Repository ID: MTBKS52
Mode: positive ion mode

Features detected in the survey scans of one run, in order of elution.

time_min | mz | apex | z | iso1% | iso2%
15.43 | 466.483 | 1.9e1 | - | - | -
15.44 | 512.523 | 1.1e2 | - | - | -
15.44 | 652.659 | 6.0e1 | - | - | -
15.44 | 589.555 | 5.7e1 | - | - | -
15.44 | 125.983 | 1.4e1 | - | - | -
15.45 | 622.631 | 1.0e2 | 1 | 60 | -
15.45 | 539.544 | 8.6e1 | - | - | -
15.45 | 630.598 | 7.8e1 | - | - | -
15.45 | 144.984 | 7.5e1 | - | - | -
15.45 | 553.552 | 7.4e1 | - | - | -
15.45 | 101.071 | 6.8e1 | - | - | -
15.45 | 570.597 | 5.1e1 | - | - | -
15.45 | 306.892 | 1.4e1 | - | - | -
15.46 | 618.591 | 1.0e2 | - | - | -
15.46 | 634.625 | 1.0e2 | - | - | -
15.46 | 525.535 | 5.1e1 | - | - | -
15.46 | 142.992 | 4.8e1 | - | - | -
15.46 | 680.694 | 3.8e1 | - | - | -
15.46 | 137.966 | 2.5e1 | - | - | -
15.46 | 117.967 | 2.2e1 | - | - | -
15.47 | 593.583 | 6.8e1 | - | - | -
15.47 | 657.621 | 3.5e1 | - | - | -
15.47 | 478.437 | 2.7e1 | - | - | -
15.47 | 620.618 | 1.2e2 | - | - | -
15.47 | 551.541 | 8.7e1 | - | - | -
15.47 | 549.523 | 5.9e1 | - | - | -
15.47 | 101.011 | 3.6e1 | - | - | -
15.47 | 653.681 | 3.0e1 | - | - | -
15.48 | 658.629 | 6.1e1 | - | - | -
15.48 | 528.537 | 4.8e1 | - | - | -
15.48 | 645.608 | 4.3e1 | - | - | -
15.48 | 383.276 | 4.3e1 | - | - | -
15.48 | 490.457 | 2.4e1 | - | - | -
15.49 | 534.509 | 1.1e2 | - | - | -
15.49 | 510.508 | 1.1e2 | - | - | -
15.49 | 520.494 | 8.6e1 | - | - | -
15.49 | 692.717 | 4.3e1 | - | - | -
15.49 | 101.009 | 3.1e1 | - | - | -
15.49 | 113.965 | 1.9e1 | - | - | -
15.49 | 100.958 | 1.6e1 | - | - | -
